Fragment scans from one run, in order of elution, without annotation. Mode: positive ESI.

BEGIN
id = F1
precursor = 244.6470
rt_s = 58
"m/z","Relative intensity"
"84.0636","149"
"84.0810","827"
"85.0630","172"
"86.0774","122"
"86.0922","163"
"92.9603","117"
"95.0621","117"
"104.0466","122"
"115.1004","131"
"120.0790","800"
"122.0826","113"
"126.0763","176"
"129.1014","818"
"130.0463","113"
"130.0824","583"
"130.1064","127"
"143.9579","122"
"144.0821","140"
"144.1002","113"
"147.1130","741"
"154.0762","330"
"156.0706","226"
"157.1055","113"
"158.1085","154"
"164.1148","117"
"169.0739","136"
"170.0588","231"
"181.0960","235"
"203.0835","154"
"217.1317","999"
"218.1344","285"
"223.1336","163"
"226.1561","343"
"227.1003","136"
"227.1384","136"
"228.1410","145"
END

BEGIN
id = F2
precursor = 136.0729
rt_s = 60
"m/z","Relative intensity"
"91.0530","235"
"106.0390","110"
"107.0711","64"
"112.0489","91"
"121.0736","68"
"136.0744","999"
END

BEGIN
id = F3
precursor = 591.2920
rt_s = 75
"m/z","Relative intensity"
"86.0978","86"
"110.0709","270"
"129.1011","73"
"136.0737","106"
"148.0586","55"
"157.0980","88"
"178.1366","127"
"179.1413","52"
"185.0913","85"
"206.1288","77"
"223.1581","422"
"224.1559","60"
"235.0929","81"
"240.1349","73"
"244.1241","95"
"251.1497","228"
"314.1369","59"
"332.1003","88"
"332.1483","505"
"333.1496","89"
"361.1930","93"
"362.2080","73"
"376.1926","82"
"389.1870","52"
"415.7127","53"
"425.7115","59"
"426.2096","68"
"431.2153","69"
"474.2545","98"
"474.7458","57"
"582.2939","60"
"582.7661","74"
"583.2907","52"
"588.3809","52"
"589.3252","53"
"591.2944","999"
END

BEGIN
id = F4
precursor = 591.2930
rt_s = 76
"m/z","Relative intensity"
"110.0709","285"
"111.0761","45"
"129.1061","40"
"130.0502","50"
"136.0752","92"
"138.0670","62"
"148.0605","76"
"157.0956","72"
"178.1330","109"
"179.1373","78"
"181.0962","40"
"185.0883","91"
"223.1562","260"
"235.0845","46"
"239.1505","39"
"240.1361","88"
"244.1314","113"
"245.1332","42"
"251.1509","236"
"252.1564","38"
"332.1441","604"
"333.1523","92"
"361.1636","40"
"361.2034","98"
"367.2027","63"
"424.7159","42"
"425.7248","43"
"426.2208","102"
"431.2136","45"
"460.2523","40"
"474.2529","138"
"517.7742","47"
"518.2634","50"
"582.2817","63"
"582.7932","104"
"591.2944","999"
END

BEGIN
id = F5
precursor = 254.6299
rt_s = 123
"m/z","Relative intensity"
"81.0475","103"
"83.0585","103"
"84.0441","731"
"85.0226","88"
"86.0470","99"
"86.0932","169"
"90.0524","191"
"95.0212","73"
"95.0572","88"
"110.0700","999"
"114.0854","95"
"116.0731","88"
"141.0457","136"
"143.1198","132"
"144.1220","88"
"148.0514","84"
"154.0565","70"
"154.1621","143"
"156.0742","81"
"166.0648","88"
"175.0840","114"
"181.1157","107"
"184.1189","110"
"186.1209","103"
"190.0366","70"
"194.1243","107"
"195.1185","95"
"198.0832","88"
"198.7617","95"
"209.1290","217"
"210.0860","88"
"213.1212","147"
"224.1720","81"
"227.1160","287"
"229.9214","73"
"241.1031","125"
END

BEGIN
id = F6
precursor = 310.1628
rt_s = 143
"m/z","Relative intensity"
"84.0793","122"
"104.0510","714"
"105.0545","38"
"106.0471","26"
"116.0683","47"
"120.0790","113"
"129.1002","86"
"130.0841","73"
"147.1107","128"
"199.1133","29"
"217.1303","152"
"226.1507","70"
"244.1619","999"
"245.1280","102"
"245.1430","101"
"245.1602","99"
"286.1609","70"
"310.1643","25"
END

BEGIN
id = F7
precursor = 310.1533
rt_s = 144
"m/z","Relative intensity"
"84.0767","303"
"86.0923","202"
"104.0475","567"
"105.0492","55"
"106.0470","57"
"110.0647","78"
"116.0647","284"
"120.0753","324"
"129.0957","157"
"130.0437","70"
"130.0835","77"
"135.0884","34"
"136.0691","93"
"137.0701","35"
"147.1063","68"
"151.0827","45"
"155.1109","74"
"165.1045","46"
"166.0795","52"
"169.1237","50"
"183.1441","33"
"195.1042","66"
"199.1036","43"
"201.1106","57"
"211.1326","48"
"217.1248","152"
"226.1467","91"
"238.1176","95"
"239.1206","49"
"244.1533","999"
"245.1168","191"
"245.1537","200"
"279.1083","35"
"280.1154","39"
"284.1941","42"
"286.1514","57"
END

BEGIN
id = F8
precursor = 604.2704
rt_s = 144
"m/z","Relative intensity"
"84.0406","34"
"84.0773","48"
"86.0916","85"
"110.0656","81"
"116.0649","157"
"120.0749","50"
"129.0957","72"
"136.0693","395"
"137.0674","36"
"156.0669","34"
"169.1255","352"
"181.0883","50"
"197.1197","191"
"211.1345","47"
"217.1086","62"
"226.1076","40"
"227.0937","193"
"229.1054","38"
"233.1176","166"
"244.1180","106"
"244.1532","35"
"245.1019","60"
"261.1114","185"
"266.1080","32"
"314.1584","49"
"326.1549","93"
"343.1848","34"
"360.1763","163"
"441.2166","113"
"442.2214","44"
"461.2190","44"
"489.2111","386"
"490.2177","138"
"519.2393","31"
"601.2943","34"
"604.2712","999"
END

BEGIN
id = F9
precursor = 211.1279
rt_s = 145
"m/z","Relative intensity"
"86.0896","135"
"87.0932","6"
"98.0521","44"
"114.0817","28"
"127.0754","7"
"138.1163","55"
"153.0545","10"
"154.0612","100"
"155.0679","14"
"155.1419","27"
"166.1096","7"
"183.1347","108"
"184.1381","10"
"194.1035","6"
"211.1280","999"
END

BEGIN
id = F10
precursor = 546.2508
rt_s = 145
"m/z","Relative intensity"
"86.0898","38"
"110.0620","20"
"116.0611","193"
"119.0398","20"
"136.0652","261"
"137.0676","27"
"143.1066","136"
"171.0998","76"
"215.1220","112"
"233.1107","527"
"234.1137","78"
"261.1034","901"
"262.1068","125"
"268.1458","161"
"269.1432","26"
"272.1399","28"
"279.1122","112"
"376.1582","999"
"377.1617","219"
"378.1638","28"
"385.2140","24"
"403.2057","47"
"427.2234","35"
"431.1956","67"
"463.2189","22"
"475.2187","23"
"546.2501","37"
END

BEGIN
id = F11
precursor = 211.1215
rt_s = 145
"m/z","Relative intensity"
"86.0868","148"
"98.0488","58"
"114.0785","20"
"127.0738","14"
"138.1126","60"
"139.1155","6"
"153.0487","11"
"154.0571","114"
"155.0653","10"
"155.1384","28"
"167.1377","8"
"183.1297","112"
"184.1345","14"
"211.1215","999"
END

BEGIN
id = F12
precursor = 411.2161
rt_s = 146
"m/z","Relative intensity"
"83.0511","78"
"86.0864","36"
"98.0848","57"
"110.0586","47"
"112.0993","80"
"116.0574","84"
"129.0878","34"
"139.1079","218"
"140.1102","23"
"141.1230","46"
"153.0856","360"
"154.0891","38"
"155.0643","30"
"167.0992","137"
"169.1153","186"
"170.1200","30"
"181.0784","87"
"195.0921","230"
"196.0968","29"
"197.1079","330"
"198.1116","34"
"211.1199","28"
"215.1159","999"
"216.1182","109"
"244.1403","32"
"294.1488","54"
"298.1441","545"
"299.1483","69"
"342.1674","25"
"365.2138","53"
"411.2168","244"
END

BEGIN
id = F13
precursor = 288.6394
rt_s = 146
"m/z","Relative intensity"
"83.0487","31"
"86.0844","267"
"93.0318","23"
"95.0468","27"
"110.0559","999"
"111.0582","51"
"116.0544","755"
"117.0573","30"
"138.0470","42"
"161.0867","38"
"178.1093","213"
"179.1126","20"
"183.1241","32"
"206.1012","30"
"211.1159","21"
"223.1248","455"
"224.1276","54"
"251.1160","525"
"252.1183","70"
END

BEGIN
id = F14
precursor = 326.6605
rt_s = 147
"m/z","Relative intensity"
"84.0325","58"
"86.0843","319"
"101.0565","21"
"115.0705","28"
"130.0318","119"
"147.0564","225"
"169.1104","221"
"170.1137","20"
"183.1239","22"
"185.1394","411"
"186.1432","33"
"191.1203","48"
"197.1016","149"
"198.1007","25"
"211.1161","39"
"213.1306","171"
"227.0716","149"
"244.0957","999"
"245.0991","81"
"310.1703","131"
"311.1715","23"
END

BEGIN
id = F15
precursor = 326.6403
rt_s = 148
"m/z","Relative intensity"
"84.0267","52"
"86.0790","375"
"101.0505","22"
"115.0634","24"
"128.0814","48"
"130.0236","133"
"147.0469","191"
"169.0993","232"
"170.1024","23"
"183.1117","23"
"185.1277","393"
"186.1311","33"
"191.1096","26"
"197.0899","153"
"198.0873","22"
"211.1016","49"
"213.1171","169"
"214.1195","20"
"227.0582","154"
"244.0807","999"
"245.0828","99"
"310.1507","132"
END

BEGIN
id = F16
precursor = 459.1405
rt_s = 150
"m/z","Relative intensity"
"86.0744","21"
"98.0341","83"
"120.0491","26"
"126.0217","90"
"169.0892","417"
"170.0924","35"
"195.0607","24"
"197.0771","633"
"198.0793","50"
"229.0952","68"
"263.0704","526"
"264.0738","77"
"294.1042","26"
"360.0984","999"
"361.1008","207"
"362.1053","21"
"459.1401","255"
END

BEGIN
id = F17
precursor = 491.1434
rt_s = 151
"m/z","Relative intensity"
"120.0457","21"
"136.0358","258"
"137.0390","20"
"229.0882","999"
"230.0910","123"
"235.0762","108"
"263.0633","49"
"344.0824","40"
END

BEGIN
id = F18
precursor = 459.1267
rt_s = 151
"m/z","Relative intensity"
"98.0311","68"
"126.0179","65"
"169.0843","396"
"170.0866","38"
"197.0709","647"
"198.0743","61"
"229.0881","31"
"263.0625","487"
"264.0657","79"
"294.0959","20"
"360.0873","999"
"361.0899","195"
"362.0945","22"
"459.1268","248"
END

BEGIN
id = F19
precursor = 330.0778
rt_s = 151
"m/z","Relative intensity"
"84.0190","89"
"84.0553","113"
"86.0703","113"
"98.0308","33"
"102.0246","166"
"115.0511","26"
"115.0883","36"
"116.0373","133"
"120.0448","281"
"121.0450","31"
"130.0101","118"
"141.0605","142"
"143.0751","366"
"144.0796","33"
"148.0162","254"
"150.0168","31"
"169.0474","162"
"169.0834","27"
"171.0630","193"
"172.0620","30"
"185.1118","38"
"194.0681","83"
"211.0821","33"
"217.0699","671"
"218.0743","71"
"227.0352","125"
"229.0879","80"
"240.1004","52"
"245.0435","999"
"246.0592","56"
"268.0883","450"
"269.0901","58"
"270.0708","25"
"273.0782","53"
"288.0883","26"
"316.0736","106"
END

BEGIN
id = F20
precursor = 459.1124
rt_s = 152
"m/z","Relative intensity"
"98.0281","70"
"120.0416","21"
"126.0139","59"
"169.0792","395"
"170.0818","27"
"197.0648","643"
"198.0680","61"
"263.0542","464"
"264.0574","68"
"294.0864","22"
"360.0755","999"
"361.0790","179"
"362.0807","23"
"459.1128","229"
END

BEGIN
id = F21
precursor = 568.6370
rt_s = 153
"m/z","Relative intensity"
"84.0511","42"
"86.0653","65"
"115.0451","29"
"129.0568","106"
"133.0136","46"
"183.0839","32"
"197.0591","29"
"198.0534","83"
"213.0113","83"
"226.0394","219"
"227.0383","29"
"230.0325","999"
"231.0341","104"
"244.0437","26"
"329.0656","24"
"339.0838","59"
"468.0807","55"
END

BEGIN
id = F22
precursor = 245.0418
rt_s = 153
"m/z","Relative intensity"
"86.0644","18"
"98.0259","12"
"103.0173","10"
"105.0341","14"
"111.9862","8"
"120.0381","347"
"125.0283","10"
"131.0024","15"
"132.0080","7"
"148.0236","17"
"153.0104","59"
"154.0195","316"
"155.0226","23"
"172.0497","65"
"173.0590","18"
"217.0564","122"
"218.0590","8"
"228.0269","8"
"245.0419","999"
END

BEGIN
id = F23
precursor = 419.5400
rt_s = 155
"m/z","Relative intensity"
"86.0579","53"
"116.0177","26"
"120.0269","76"
"127.0295","87"
"133.0010","66"
"155.0122","234"
"156.0136","20"
"183.0681","139"
"212.9925","153"
"217.0370","204"
"218.0390","40"
"230.0115","999"
"231.0130","111"
"240.0630","45"
"245.0199","124"
"246.0236","24"
"252.0228","108"
"268.0443","20"
"302.0129","26"
"337.0733","410"
"338.0763","62"
"365.0558","335"
"366.0585","50"
"399.0257","157"
"400.0277","38"
END

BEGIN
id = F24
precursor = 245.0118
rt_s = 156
"m/z","Relative intensity"
"98.0126","66"
"103.0043","16"
"120.0232","410"
"121.0246","22"
"130.9875","18"
"137.0048","9"
"152.9917","27"
"153.9996","234"
"155.0027","9"
"172.0302","29"
"217.0305","85"
"218.0342","12"
"245.0118","999"
END

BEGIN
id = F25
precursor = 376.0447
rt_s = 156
"m/z","Relative intensity"
"86.0557","59"
"116.0145","42"
"120.0232","305"
"132.0377","33"
"185.0789","31"
"217.0305","182"
"229.0455","999"
"230.0482","74"
"245.0116","175"
"263.0136","31"
"376.0450","273"
END

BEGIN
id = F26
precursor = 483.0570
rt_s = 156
"m/z","Relative intensity"
"84.0037","49"
"86.0548","196"
"98.0131","68"
"101.0224","35"
"116.0143","40"
"119.0253","26"
"125.9944","65"
"126.0300","33"
"167.0375","37"
"169.0527","38"
"183.0625","220"
"195.0213","44"
"211.0439","204"
"212.0459","25"
"215.0368","999"
"216.0393","116"
"230.0039","28"
"294.0400","46"
"308.0484","79"
"312.0441","41"
"316.0359","65"
"317.0398","42"
"345.0392","23"
"365.0430","22"
"367.0428","29"
"376.0442","24"
"391.0512","31"
"409.0473","59"
"418.0423","44"
"421.0808","31"
"426.0643","26"
"440.0386","21"
END

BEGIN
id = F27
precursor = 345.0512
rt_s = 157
"m/z","Relative intensity"
"83.0185","24"
"86.0538","254"
"92.9984","31"
"95.0138","26"
"110.0167","999"
"111.0193","43"
"116.0129","221"
"117.0180","21"
"137.9981","45"
"165.9790","44"
"178.0458","269"
"179.0499","26"
"183.0581","59"
"206.0262","23"
"211.0406","43"
"217.0430","52"
"223.0458","543"
"224.0469","58"
"229.0416","653"
"230.0443","57"
"234.0076","37"
"251.0266","827"
"252.0287","92"
"319.0543","31"
"324.0680","27"
"330.0291","21"
END

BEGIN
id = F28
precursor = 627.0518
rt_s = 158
"m/z","Relative intensity"
"120.0234","62"
"127.0257","107"
"155.0074","208"
"183.0611","30"
"217.0302","142"
"229.0454","411"
"230.0479","54"
"245.0116","83"
"286.0406","142"
"337.0645","20"
"383.0467","999"
"384.0494","205"
"385.0512","25"
"399.0123","60"
"530.0440","68"
"627.0519","797"
END

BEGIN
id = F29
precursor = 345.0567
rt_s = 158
"m/z","Relative intensity"
"81.0056","23"
"82.0134","25"
"83.0212","39"
"86.0552","267"
"95.0134","25"
"110.0186","999"
"111.0206","90"
"116.0142","212"
"132.0401","23"
"138.0008","45"
"165.9805","39"
"178.0490","309"
"183.0597","40"
"206.0295","62"
"211.0426","39"
"217.0465","69"
"223.0490","502"
"224.0520","25"
"229.0453","693"
"230.0463","51"
"233.0318","43"
"234.0121","42"
"235.0179","35"
"251.0302","850"
"252.0351","111"
"261.0114","25"
"319.0640","31"
"330.0400","24"
END

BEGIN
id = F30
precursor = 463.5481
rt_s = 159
"m/z","Relative intensity"
"84.0071","123"
"86.0582","91"
"98.0163","53"
"101.0256","82"
"120.0269","129"
"125.9990","48"
"147.9936","38"
"167.0442","26"
"169.0582","149"
"170.0623","25"
"181.0183","23"
"195.0261","75"
"197.0411","164"
"198.0449","36"
"208.9986","52"
"217.0374","142"
"218.0409","25"
"227.0023","66"
"245.0059","999"
"246.0090","113"
"294.0503","33"
"342.0315","85"
"355.0068","29"
"355.9913","31"
"358.0537","43"
"359.0524","25"
"375.0748","23"
"427.0791","36"
"441.0540","78"
"455.0636","123"
END

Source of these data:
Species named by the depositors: Homo sapiens
MS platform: maXis
Preparation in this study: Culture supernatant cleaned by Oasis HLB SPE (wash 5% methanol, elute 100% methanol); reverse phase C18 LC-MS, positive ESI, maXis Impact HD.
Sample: medium: tryptic soy broth; material: culture supernatant; setting: aerobic; method: C18 reverse phase, positive ESI, maXis Impact HD; extract: SPE, 100% methanol elution; strain: Streptococcus sp. ACC21
Project: HMP cultures full set
